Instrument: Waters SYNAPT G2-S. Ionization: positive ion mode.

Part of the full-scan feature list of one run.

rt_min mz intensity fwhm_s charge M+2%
15.31 1196.027 4.7e2 3 - -
15.32 609.026 4.9e2 3 - -
15.32 442.033 4.9e2 1 - -
15.34 554.029 4.9e2 3 - -
15.35 182.184 5.9e2 1 - -
15.35 450.025 4.9e2 4 - -
15.35 472.534 3.5e2 1 1 -
15.36 656.042 4.3e2 1 - -
15.37 660.030 4.9e2 12 - -
15.37 658.029 4.3e2 2 - -
15.38 495.039 6.1e2 2 - -
15.38 552.032 5.8e2 10 - -
15.38 338.035 4.6e2 1 - -
15.39 393.031 6.1e2 11 - -
15.40 713.038 4.9e2 2 - -
15.40 662.025 4.7e2 1 - -
15.40 332.311 4.6e2 2 - -
15.42 495.044 3.7e2 3 - -
15.42 338.033 6.1e2 1 - -
15.43 606.030 3.8e2 2 - -
15.44 711.036 5.7e2 5 - -
15.44 658.034 3.9e2 4 - -
15.44 338.037 3.5e2 1 - -
15.44 714.026 4.0e2 5 - -
15.44 150.106 4.6e2 1 - -
15.45 603.035 4.6e2 2 - -
15.46 340.030 5.3e2 2 - -
15.46 391.034 5.1e2 8 - -
15.46 445.031 3.7e2 3 - -
15.46 1196.028 7.1e2 1 - -
15.47 1192.027 5.8e2 1 - -
15.48 712.030 5.1e2 3 - -
15.48 1194.025 3.7e2 5 - -
15.54 609.020 3.7e2 1 - -
15.55 442.041 3.8e2 2 - -
15.59 332.317 5.1e2 5 - -
15.59 554.034 4.0e2 3 - -
15.60 715.026 6.5e2 2 - -
15.60 711.028 5.7e2 4 - -
15.60 395.027 3.8e2 10 - -
15.60 450.026 4.0e2 3 - -
15.62 473.529 3.8e2 1 - -
15.62 603.039 3.8e2 5 - -
15.62 150.106 3.5e2 3 - -
15.63 660.026 3.8e2 4 - -
15.66 604.035 3.6e2 3 - -
15.66 1196.018 3.7e2 5 - -
15.67 1192.032 5.8e2 1 - -
15.69 607.032 5.9e2 4 - -
15.69 711.037 4.8e2 2 - -
15.70 338.036 3.6e2 4 - -
15.71 340.030 5.1e2 3 - -
15.71 1069.427 7.1e2 2 1 -
15.71 182.182 4.5e2 3 - -
15.74 606.033 3.6e2 3 - -
15.74 711.030 5.4e2 8 - -
15.75 393.030 5.0e2 14 - -
15.76 552.032 5.6e2 5 - -
15.77 658.032 4.5e2 6 - -
15.77 389.036 4.0e2 1 - -
15.77 550.035 4.0e2 5 - -
15.78 554.029 4.0e2 4 - -
15.79 391.037 3.7e2 2 - -
15.79 393.033 3.6e2 2 - -
15.80 660.031 6.0e2 6 - -
15.80 603.036 3.9e2 6 - -
15.80 391.033 6.0e2 4 - -
15.81 713.030 7.2e2 4 - -
15.82 450.026 4.9e2 4 - -
15.82 712.037 4.3e2 2 - -
15.82 343.278 3.6e2 5 - -
15.82 1115.524 3.6e2 1 - -
15.82 1194.027 4.6e2 4 - -
15.83 302.275 4.4e2 3 - -
15.84 609.026 5.1e2 1 - -
15.84 1196.023 4.1e2 2 - -
15.85 391.038 5.2e2 3 - -
15.85 554.027 4.7e2 5 - -
15.85 605.031 7.3e2 4 - -
15.86 712.028 4.0e2 3 - -
15.86 717.024 4.0e2 2 - -
15.87 713.031 7.2e2 7 - -
15.88 715.034 5.9e2 2 - -
15.90 182.182 4.6e2 2 - -
15.90 450.024 4.6e2 2 - -
15.91 605.037 5.9e2 3 - -
15.92 333.318 3.7e2 4 - -
15.92 336.036 3.5e2 4 - -
15.94 609.025 4.6e2 7 - -
15.96 711.032 4.6e2 4 - -
15.97 714.032 5.0e2 3 - -
15.99 714.026 5.4e2 1 - -
15.99 662.025 4.5e2 7 - -
15.99 606.029 4.4e2 2 - -
15.99 338.036 3.8e2 1 - -
15.99 713.029 7.1e2 4 - -
16.00 1036.020 5.5e2 1 - -
16.00 1194.032 4.2e2 1 - -
16.01 603.034 4.4e2 7 - -
16.01 711.030 5.0e2 2 - -
16.02 554.030 4.3e2 3 - -
16.02 714.032 4.3e2 4 - -
16.02 182.182 3.9e2 4 - -
16.03 711.034 5.9e2 4 - -
16.04 713.033 6.7e2 1 - -
16.04 609.026 5.1e2 3 - -
16.05 603.041 3.7e2 3 - -
16.09 605.032 6.9e2 2 - -
16.09 552.031 6.5e2 2 - -
16.09 733.916 4.0e2 3 2 -
16.09 605.038 4.4e2 1 - -
16.10 503.032 3.7e2 1 - -
16.11 755.424 3.7e2 4 - -
16.12 658.034 4.6e2 4 - -
16.12 660.029 4.6e2 3 - -
16.12 495.039 5.9e2 4 - -
16.13 395.028 4.6e2 1 - -
16.13 1194.025 4.0e2 5 - -
16.14 333.317 3.7e2 2 - -
16.15 182.182 3.7e2 3 - -
16.19 712.030 6.0e2 4 - -
16.20 1154.464 6.3e2 6 1 -
16.21 1194.029 5.4e2 5 - -
16.22 495.038 6.6e2 2 - -
16.22 716.026 4.1e2 3 - -
16.23 550.036 3.8e2 3 - -
16.23 393.031 5.9e2 5 - -
16.24 442.038 6.3e2 3 - -
16.25 606.030 3.9e2 3 - -
16.25 712.030 4.9e2 3 - -
16.26 711.039 5.9e2 3 1 -
16.27 658.033 3.8e2 4 - -
16.27 302.274 4.0e2 2 - -
16.28 552.031 5.8e2 2 - -
16.28 714.028 4.7e2 4 - -
16.28 603.036 4.2e2 4 - -
16.29 340.031 4.9e2 3 - -
16.29 150.105 3.9e2 2 - -
16.30 98.980 4.3e2 4 - -
16.30 609.026 4.1e2 3 - -
16.30 1194.016 5.7e2 1 - -
16.31 343.279 6.6e2 2 - -
16.32 717.023 4.3e2 4 - -
16.33 711.034 4.5e2 2 - -
16.33 1192.033 3.7e2 2 - -
16.33 393.030 3.7e2 3 - -
16.33 554.032 3.8e2 5 - -
16.34 715.030 5.4e2 2 - -
16.36 554.025 5.0e2 1 - -
16.37 658.033 4.8e2 1 - -
16.38 391.034 4.5e2 9 - -
16.39 607.027 6.5e2 3 - -
16.39 393.031 6.4e2 3 - -
16.42 715.026 6.6e2 6 - -
16.42 338.035 5.2e2 5 - -
16.44 714.026 5.1e2 1 - -
16.44 660.029 3.9e2 5 - -
16.44 302.273 3.9e2 7 - -
16.46 662.023 4.2e2 2 - -
16.46 552.031 5.5e2 9 - -
16.46 660.036 4.3e2 1 - -
16.47 604.037 3.9e2 1 - -
16.47 1196.020 3.7e2 4 - -
16.48 393.031 4.3e2 10 - -
16.48 711.034 4.8e2 2 - -
16.49 554.030 4.9e2 2 - -
16.49 603.040 3.9e2 2 - -
16.49 606.032 3.6e2 2 - -
16.50 607.029 6.7e2 4 - -
16.50 712.031 5.5e2 3 - -
16.50 1196.037 6.2e2 1 - -
16.50 714.033 5.4e2 1 - -
16.51 713.031 6.7e2 4 - -
16.52 1192.040 5.4e2 2 - -
16.52 711.041 4.2e2 1 - -
16.52 391.033 5.1e2 1 - -
16.54 715.027 5.7e2 3 - -
16.54 450.024 4.9e2 1 - -
16.54 182.182 3.9e2 4 - -
16.55 442.037 6.5e2 2 - -
16.55 554.025 3.8e2 3 - -
16.56 552.034 5.7e2 1 - -
16.57 391.034 4.5e2 2 - -
16.57 607.026 4.4e2 3 - -
16.57 605.037 4.9e2 3 - -
16.58 445.032 4.3e2 3 - -
16.59 713.024 5.7e2 2 - -
16.61 660.029 4.8e2 4 - -
16.61 711.037 5.4e2 3 - -
16.61 658.029 3.8e2 2 - -
16.62 603.036 3.6e2 6 - -
16.65 609.025 5.1e2 3 - -
16.68 1188.044 5.3e2 1 - -
16.68 712.033 3.7e2 2 - -
16.69 1196.022 5.4e2 2 - -
16.69 715.028 7.2e2 2 - -
16.70 711.030 5.0e2 1 - -
16.70 340.030 4.2e2 7 - -
16.70 554.030 4.0e2 5 - -
16.71 607.030 7.0e2 5 - -
